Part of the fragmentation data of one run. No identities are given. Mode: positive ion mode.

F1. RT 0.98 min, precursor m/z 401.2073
{"mass": [401.2055,383.2646,340.9581,296.9606,296.9411,289.0641,256.9605,236.9383,214.9467,59.0628],
 "i": [100,2,6,8,3,4,8,7,5,64]}

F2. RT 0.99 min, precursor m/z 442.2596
{"mass": [425.3404,425.2327,407.3317,405.9756,389.3359,322.2313,279.2277,201.0080,100.1129,83.0893],
 "i": [20,11,11,8,8,9,13,6,100,11]}

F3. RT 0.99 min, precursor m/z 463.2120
{"mass": [463.2148,446.1368,445.3231,404.1322,403.1383,381.1056,376.2591,195.0431,88.0698,59.0626],
 "i": [100,3,2,2,2,4,15,1,1,23]}

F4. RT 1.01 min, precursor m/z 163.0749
{"mass": [147.0917,135.0586,120.0895,108.0765,107.0701,105.0334,102.9686,79.0602,77.0406,51.0278],
 "i": [9,3,20,11,3,100,16,9,49,4]}

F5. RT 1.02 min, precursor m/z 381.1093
{"mass": [381.1048,364.1961,347.0101,321.1349,299.1963,260.9692,260.9524,239.0045,214.9948,172.9403],
 "i": [100,8,4,12,5,6,12,5,4,6]}

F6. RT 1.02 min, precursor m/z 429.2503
{"mass": [429.2522,412.2859,383.3545,383.3289,371.3318,371.0559,369.2271,268.2658,195.0349,59.0628],
 "i": [100,6,4,8,25,19,5,30,10,20]}

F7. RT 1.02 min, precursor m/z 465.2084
{"mass": [465.2085,447.3725,447.3477,405.2409,387.3152,385.2939,349.0862,262.9771,195.0314,59.0634],
 "i": [100,9,9,11,9,83,18,17,10,24]}

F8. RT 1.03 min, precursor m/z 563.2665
{"mass": [563.2735,527.2695,503.3106,503.2299,503.1729,458.9291,355.0083,59.0636],
 "i": [100,2,7,3,1,1,5,10]}

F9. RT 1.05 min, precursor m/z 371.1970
{"mass": [315.1465,315.1285,311.2080,268.2634,231.0795,195.0369,175.0161,129.0558,116.9698,59.0631],
 "i": [12,28,6,100,6,21,20,7,15,33]}

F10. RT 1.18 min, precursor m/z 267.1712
{"mass": [267.1725,211.1076,155.0457,98.9847,80.9767],
 "i": [36,20,22,100,6]}

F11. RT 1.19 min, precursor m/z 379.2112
{"mass": [319.0010,280.1154,280.0971,258.9684,257.0091,214.9532,196.9394,149.0230,101.1156,100.1137],
 "i": [61,18,22,27,20,100,21,24,38,63]}

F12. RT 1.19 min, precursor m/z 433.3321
{"mass": [433.3282,416.3422,416.3038,416.2328,415.3733,313.1843,253.1473,195.0303,116.9659,87.0422],
 "i": [100,29,69,29,33,50,58,40,27,27]}

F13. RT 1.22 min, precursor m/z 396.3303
{"mass": [379.3072,379.2130,309.0410,261.1518,249.0742,239.1477,149.0225,133.0917,101.0590,57.0723],
 "i": [78,45,6,10,11,10,100,8,13,7]}

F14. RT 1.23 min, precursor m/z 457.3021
{"mass": [457.3022,399.2546,397.1619,396.9862,337.2058,319.2011,315.0041,314.9916,232.9800,59.0625],
 "i": [100,12,6,12,13,4,4,5,4,21]}

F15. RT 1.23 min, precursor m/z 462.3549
{"mass": [462.3547,453.8343,445.3224,445.2072,445.1298,429.0774,427.2838,341.0284,223.1716,163.1480],
 "i": [100,16,32,11,11,46,21,39,25,12]}

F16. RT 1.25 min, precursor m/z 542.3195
{"mass": [542.3182,540.5867,525.4038,507.3967,483.2480,359.2560,337.2764,184.0723,146.9810,86.0961],
 "i": [100,1,1,1,32,3,12,2,8,2]}

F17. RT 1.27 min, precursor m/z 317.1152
{"mass": [317.1144,300.2560,282.2509,274.9723,256.9629,240.2551,214.9502,196.9405,196.9162,98.9772],
 "i": [100,12,15,17,99,9,9,12,12,11]}

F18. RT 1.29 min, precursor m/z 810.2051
{"mass": [810.2023,616.1754,557.1657],
 "i": [87,100,3]}

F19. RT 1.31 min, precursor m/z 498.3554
{"mass": [498.3621,481.3624,399.2436,372.9740,316.9040,309.2031,299.1851,299.1684,133.0846,100.1126],
 "i": [57,8,100,52,9,9,9,17,6,10]}

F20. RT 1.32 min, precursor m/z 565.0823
{"mass": [565.0787,520.3484,371.0543,353.0428,329.0059,310.9925,268.9471,195.0385,159.0153,116.9673],
 "i": [9,3,100,5,17,6,6,25,3,5]}

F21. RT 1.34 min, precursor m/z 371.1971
{"mass": [371.1999,329.0120,328.9984,215.0821,195.0336,159.0205,147.1186,134.9800,116.9700,59.0627],
 "i": [100,5,4,13,19,14,4,4,11,7]}

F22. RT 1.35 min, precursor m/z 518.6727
{"mass": [516.3054,500.3561,455.1757,184.0731,125.0075,121.1149,104.1047,100.1187],
 "i": [17,25,24,100,25,12,11,4]}

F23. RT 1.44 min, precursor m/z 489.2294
{"mass": [489.2252,429.1505,429.0176,392.3420,324.9787,237.0792,195.0353,133.0850,100.1189,59.0626],
 "i": [100,3,4,12,2,4,8,4,3,40]}

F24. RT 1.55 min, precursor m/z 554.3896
{"mass": [554.3938,537.4169,519.4039,496.3383,478.3276,184.0727],
 "i": [14,2,3,100,4,44]}

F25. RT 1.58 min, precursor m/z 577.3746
{"mass": [559.3753,519.3293,519.3077,517.3381,497.4298,480.4033,480.3786,478.1824,460.2557,195.0347],
 "i": [57,100,25,20,86,23,23,30,23,47]}

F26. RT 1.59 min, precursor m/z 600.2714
{"mass": [583.4498,540.3007,518.3242,459.2485,437.2018,313.2687,262.0873,146.9845,104.1094,59.0631],
 "i": [4,11,100,41,27,6,2,4,6,4]}

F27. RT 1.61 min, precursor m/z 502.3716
{"mass": [502.3699,485.3434,443.2768,359.2112,335.2628,291.2322,247.2060,165.0936,133.0860,121.0666],
 "i": [100,51,19,17,3,8,7,4,6,4]}

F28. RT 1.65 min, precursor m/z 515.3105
{"mass": [515.3134,485.7843,478.3336,478.2565,475.2070,419.2473,313.2760,184.0634,162.9473,104.1070],
 "i": [100,7,17,5,3,3,6,3,4,15]}

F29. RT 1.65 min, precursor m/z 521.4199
{"mass": [503.3839,503.3279,462.2552,461.2936,461.2442,391.3556,223.1832,185.0782,184.0744,104.1077],
 "i": [16,65,71,10,14,16,7,38,100,22]}

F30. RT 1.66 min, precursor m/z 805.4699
{"mass": [805.4655,775.4529,774.4835,519.3187,518.3214,496.3399,460.2362,459.2595,459.2430,104.1083],
 "i": [80,16,53,26,100,13,13,20,22,22]}

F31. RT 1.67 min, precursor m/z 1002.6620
{"mass": [1002.6559,991.7162,991.6714,991.6298,616.1693,534.2952,518.3137,510.3626,496.3360,459.2508],
 "i": [100,4,20,3,2,10,13,2,12,4]}

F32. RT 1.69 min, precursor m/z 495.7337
{"mass": [478.3289,419.2556,313.2746,258.1104,184.0740,166.0630,125.0002,104.1082,86.0977],
 "i": [37,3,7,2,100,2,6,22,4]}

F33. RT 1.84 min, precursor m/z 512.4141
{"mass": [512.4128,495.3945,494.3530,477.3910,459.3847,327.2012,186.0783,185.0769,184.0733,133.0862],
 "i": [100,65,7,13,8,10,19,25,55,8]}

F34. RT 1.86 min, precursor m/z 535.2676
{"mass": [535.2707,518.3895,517.4035,500.3868,475.2304,475.2000,414.9824,256.9654,195.0334,59.0631],
 "i": [100,5,6,6,8,9,5,11,16,19]}

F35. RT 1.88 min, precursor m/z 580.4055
{"mass": [580.4031,522.3544,504.3433,184.0734,104.1084],
 "i": [13,100,7,15,3]}

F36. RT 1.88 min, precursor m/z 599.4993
{"mass": [599.4994,581.3577,539.3358,435.1679,337.2073,319.1952,217.0163,195.0358,184.0762,59.0627],
 "i": [100,2,3,2,3,13,2,3,2,25]}

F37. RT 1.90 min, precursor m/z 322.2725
{"mass": [322.2714,305.2688,305.2427,281.1697,262.9905,262.9793,195.0388,121.1080,115.0583,104.9945],
 "i": [100,15,7,3,6,16,7,3,5,7]}

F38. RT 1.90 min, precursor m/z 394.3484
{"mass": [394.3513,377.3269,377.2623,334.1715,293.0018,232.9839,195.1227,149.0216,133.0843,89.0605],
 "i": [32,100,45,17,7,8,20,4,7,5]}

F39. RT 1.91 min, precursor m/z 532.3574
{"mass": [473.2631,327.2907,146.9812,104.1070],
 "i": [100,30,20,3]}

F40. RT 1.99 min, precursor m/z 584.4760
{"mass": [584.4763,567.4633,566.0898,549.4520,548.3005,531.4464,371.2131,303.2309,298.1496,104.1092],
 "i": [100,28,10,36,14,9,10,11,9,9]}

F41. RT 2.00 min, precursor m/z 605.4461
{"mass": [411.0718,411.0453,325.2117,217.0175,196.0394,195.0327],
 "i": [3,23,100,33,2,6]}

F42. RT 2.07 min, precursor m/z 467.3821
{"mass": [467.3829,450.3633,432.3555,414.3422,404.3581,390.3468,368.3335,280.2399,279.2398,59.0624],
 "i": [100,8,14,8,23,3,2,6,2,33]}

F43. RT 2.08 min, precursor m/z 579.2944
{"mass": [579.2917,548.3026,519.2471,465.1870,465.1575,441.3654,385.2169,259.0125,195.0318,59.0627],
 "i": [100,2,2,7,3,1,3,3,3,11]}

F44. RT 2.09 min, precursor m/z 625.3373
{"mass": [625.3386,590.4764,510.3485,487.1467,431.3135,431.1087,237.0814,217.0196,195.0354,184.0746],
 "i": [53,3,46,4,100,16,25,38,7,10]}

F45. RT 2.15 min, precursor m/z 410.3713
{"mass": [410.3737,393.3208,393.2265,375.2538,279.1602,261.1478,167.0340,149.0234,71.0874,59.0628],
 "i": [100,5,15,3,4,4,5,48,3,38]}

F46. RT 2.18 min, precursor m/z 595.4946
{"mass": [595.5015,577.4960,577.4767,560.4717,559.4722,535.3157,513.2093,405.3752,401.1921,184.0731],
 "i": [47,73,61,52,100,65,57,47,69,91]}

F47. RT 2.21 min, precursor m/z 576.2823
{"mass": [576.2820,520.2183,489.2187,433.1542,377.0901,321.0320,244.9987,88.0766],
 "i": [100,1,3,34,7,2,1,13]}

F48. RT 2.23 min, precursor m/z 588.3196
{"mass": [588.3209,532.2573,489.2153,433.1532,377.0913,321.0282,244.9967,100.1130,83.0866],
 "i": [100,1,1,37,5,1,1,16,1]}

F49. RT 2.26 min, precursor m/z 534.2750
{"mass": [534.2720,499.3905,489.2230,489.2056,475.2641,474.2531,433.1524,377.0915,321.0254,244.9984],
 "i": [75,3,4,3,4,2,100,22,9,6]}

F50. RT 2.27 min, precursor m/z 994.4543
{"mass": [994.4512,977.4260,921.3721,921.3306,865.2867,546.3578,506.2428,489.2160,433.1532,377.0903],
 "i": [42,8,6,3,9,2,36,100,35,25]}

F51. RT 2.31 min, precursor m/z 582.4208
{"mass": [582.4236,524.3683,506.3553,184.0730],
 "i": [17,100,3,37]}

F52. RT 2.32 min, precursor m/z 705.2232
{"mass": [705.2292,664.3557,645.4267,511.1974,510.3524,455.1371,448.9941,217.0160,184.0732],
 "i": [100,6,5,86,3,25,12,31,7]}

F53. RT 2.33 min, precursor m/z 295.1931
{"mass": [295.1945,237.0854,196.0394,195.0352,162.1064,139.0388,134.9756,117.9710,116.9672,71.9519],
 "i": [100,10,5,15,1,1,1,1,8,1]}

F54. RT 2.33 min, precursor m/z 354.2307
{"mass": [354.2311,313.2050,296.2031,295.1925,294.0118,233.9832,232.9845,175.1275,103.0876,103.0744],
 "i": [33,11,10,100,4,12,8,12,3,10]}

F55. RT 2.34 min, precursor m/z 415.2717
{"mass": [373.2268,355.2512,355.2176,313.2045,295.1939],
 "i": [2,3,22,18,100]}

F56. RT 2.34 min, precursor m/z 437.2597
{"mass": [437.2564,395.2054,377.1965,355.2143,336.2198,313.2001,295.1970,256.9630,180.9844,59.0618],
 "i": [11,11,100,9,4,3,39,3,5,10]}

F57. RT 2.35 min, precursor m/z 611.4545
{"mass": [611.4574,594.4734,576.4645,551.4363,491.2270,404.3706,355.2162,313.2067,295.1944,280.2387],
 "i": [20,10,8,81,4,4,7,18,100,4]}

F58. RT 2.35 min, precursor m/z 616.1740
{"mass": [616.1727,614.1799,581.5192,563.4896,557.1606,556.2515,531.4247,498.1358,459.2365,422.2641],
 "i": [100,1,1,1,17,1,1,1,1,1]}

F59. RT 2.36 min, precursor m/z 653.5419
{"mass": [653.5441,593.2531,593.2127,552.4557,552.4305,552.4151,296.1949,295.1899,184.0713,59.0627],
 "i": [100,4,5,5,9,4,7,8,6,14]}

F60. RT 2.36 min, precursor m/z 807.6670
{"mass": [747.4681,747.3844,747.3102,613.4366,551.4370,491.2322,490.2457,490.2116,489.2231,295.1923],
 "i": [18,16,22,27,100,19,20,19,18,60]}

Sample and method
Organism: Homo sapiens
Method: QTOF positive mode
Treatment: electroconvulsive therapy
Clinical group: treatment-resistant depression
Time: baseline before first ECT
Material: blood plasma
Data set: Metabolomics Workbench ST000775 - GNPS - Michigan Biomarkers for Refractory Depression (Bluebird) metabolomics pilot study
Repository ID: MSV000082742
